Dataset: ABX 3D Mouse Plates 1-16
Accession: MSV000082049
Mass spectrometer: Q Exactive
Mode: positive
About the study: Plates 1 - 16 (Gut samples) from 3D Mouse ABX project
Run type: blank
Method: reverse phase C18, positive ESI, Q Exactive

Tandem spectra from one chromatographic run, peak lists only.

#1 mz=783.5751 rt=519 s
393.298 100
413.267 35
394.301 10
394.348 4
301.141 4
431.283 2
414.144 2
248.728 2
281.173 2
422.477 2

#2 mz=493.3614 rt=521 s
250.178 100
266.173 59
62.982 12
105.034 11
100.112 10
425.217 6
240.966 5
103.061 5
265.190 4
74.097 4
121.028 3
268.959 3
251.180 3
286.969 3
101.116 3
184.980 3
92.122 3
156.948 3

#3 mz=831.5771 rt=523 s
413.267 100
441.298 86
301.142 12
171.005 8
442.301 4
414.268 3
59.050 2
759.170 2
62.982 2
582.325 2
232.205 2
162.897 2

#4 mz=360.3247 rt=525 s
129.018 100
360.324 65
185.081 42
240.233 35
62.982 16
241.236 9
184.980 8
156.949 7
91.054 7
157.013 4
80.948 3
139.003 3
148.983 3
57.070 2
318.069 2
171.032 2
268.302 2
89.060 2

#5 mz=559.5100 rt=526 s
559.513 100
283.263 27
121.028 16
62.982 8
255.232 6
95.085 5
350.910 5
156.948 5
160.912 4
241.758 4
414.887 4
529.177 4
415.786 4
90.120 4
187.933 4
80.023 3

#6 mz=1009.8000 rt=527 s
413.267 100
619.530 15
301.142 13
414.272 12
413.319 6
820.980 4
325.252 4
743.220 3
345.687 3
146.154 3

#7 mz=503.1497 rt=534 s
121.029 100
503.150 38
409.108 20
100.112 3
122.032 3
410.113 2
62.982 2

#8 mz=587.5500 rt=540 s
587.548 100
311.295 13
82.945 11
80.948 11
413.271 10
62.982 8
573.744 8
211.954 7
193.900 6

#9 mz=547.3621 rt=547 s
157.084 100
283.263 28
413.266 27
62.982 25
171.006 17
156.949 16
89.060 7
149.023 5
366.943 4
184.980 4
250.992 4
196.896 4
504.888 4
57.070 4
202.844 4
104.107 4
165.093 4
205.920 3

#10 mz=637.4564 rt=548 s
413.267 100
62.982 23
310.312 13
414.270 8
133.983 7
521.728 6
159.989 6
113.058 5
256.045 5
354.420 5
96.123 5
114.869 5
247.181 5
273.121 5
60.989 5

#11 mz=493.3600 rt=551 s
250.178 100
266.172 47
62.982 13
105.034 9
251.184 9
57.070 6
100.112 4
250.153 4
267.176 4
461.340 4
156.949 3
493.359 3
268.960 3
240.965 3
266.195 3
360.021 3
317.355 3
89.060 2

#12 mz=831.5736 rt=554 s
413.267 100
441.298 86
301.142 12
414.270 11
442.300 10
62.982 4
171.006 4
189.017 3
553.104 3
755.357 3
222.006 2
93.926 2
59.050 2

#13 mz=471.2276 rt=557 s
80.948 100
172.116 62
116.053 46
413.267 40
57.070 22
171.138 11
62.982 11
59.991 8
184.981 5
128.144 4
133.087 4
100.112 3
327.154 3
89.060 3
74.097 2
87.982 2

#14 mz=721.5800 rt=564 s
397.276 100
60.081 26
721.572 16
62.982 9
413.273 5
615.348 5
384.135 4
456.897 4
149.007 4
378.451 4
118.972 4
61.899 3

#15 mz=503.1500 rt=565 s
121.029 100
503.150 34
409.108 19
100.112 4
122.032 3
410.110 2
62.982 2
197.060 2

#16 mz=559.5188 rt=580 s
559.519 100
62.982 35
121.029 28
283.263 12
89.060 12
218.958 8
413.033 7
156.948 7
194.826 7
143.090 7
179.961 6
70.011 6
72.876 6

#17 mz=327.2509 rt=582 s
327.251 100
89.060 64
133.086 29
62.982 9
64.978 6
184.980 5
98.984 5
240.968 5
177.112 4
133.982 3
200.975 3
164.930 2
57.070 2
121.028 2
186.221 1
87.044 1
154.969 1
283.176 1

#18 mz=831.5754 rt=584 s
413.267 100
441.298 86
301.141 16
442.300 12
414.269 7
62.982 6
413.319 6
148.982 4
64.978 4
766.196 3
131.086 3
66.090 3

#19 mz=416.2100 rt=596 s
117.018 100
89.060 54
303.146 31
133.086 28
62.982 16
156.948 14
302.144 7
163.040 7
259.034 5
171.005 5
190.019 5
73.028 5
80.948 5
297.277 4
121.029 4
91.925 4
149.024 4
330.896 4

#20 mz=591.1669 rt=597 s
121.029 100
503.151 38
409.108 25
62.982 13
333.077 6
213.055 5
504.146 5
361.432 5
519.150 5
89.060 5
239.989 4
241.049 4
272.226 4
479.244 4
163.116 4
74.097 4
265.797 3
54.036 3

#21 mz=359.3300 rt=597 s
240.232 100
62.982 19
344.977 16
215.071 14
121.029 12
241.236 6
359.330 6
57.070 6
80.948 4
345.970 3
67.010 3
85.102 3
91.054 3
67.055 3
326.284 3
183.175 3
256.228 3
160.899 3

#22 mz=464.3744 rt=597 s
74.097 100
421.205 37
393.210 22
250.178 15
62.982 13
121.029 5
98.984 5
60.081 5
71.086 3
57.070 3
286.321 3
174.119 2
395.065 2
365.223 2
55.996 2

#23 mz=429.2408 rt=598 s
121.029 100
123.024 76
122.032 36
411.107 33
334.079 27
410.112 22
62.982 10
333.076 9
80.948 9
371.164 9
309.279 8
335.080 7
429.238 6
311.294 6
419.179 6
328.254 6
156.950 5
95.086 5

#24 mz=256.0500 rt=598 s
194.010 100
256.046 18
165.978 7
195.013 4
80.948 3
167.995 3
185.115 2
62.982 2
136.022 2
102.092 1
57.070 1

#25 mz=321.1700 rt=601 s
321.168 100
268.979 31
121.028 22
229.016 8
286.992 7
149.024 6
216.943 5
62.982 5
307.032 5
197.201 5
61.981 4

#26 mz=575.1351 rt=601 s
121.029 100
503.150 34
409.108 16
185.115 13
531.143 8
504.152 4
437.103 2
413.268 2
111.044 2
122.032 2
410.111 1
62.982 1

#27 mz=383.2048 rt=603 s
383.206 100
121.029 16
213.055 12
197.060 12
80.948 5
62.982 4
57.071 4
281.136 3
227.009 3
267.743 3
58.955 2

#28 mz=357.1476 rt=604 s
357.149 100
62.982 7
215.070 6
254.213 5
121.029 5
67.948 4
64.040 3
289.040 3
57.070 3
50.070 2

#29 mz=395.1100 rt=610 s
121.029 100
307.096 96
213.055 43
395.113 11
159.059 10
57.071 8
129.049 8
156.949 7
238.967 7
324.291 7
174.182 6
85.096 5
153.864 5
108.995 5
55.055 5

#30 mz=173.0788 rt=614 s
173.079 100
113.964 74
159.013 49
131.974 38
130.982 12
159.969 11
72.937 10
116.966 10
144.998 10
141.959 10
90.948 9
96.963 8
156.998 5
112.967 4
104.964 3
128.019 3
56.943 3
158.017 3
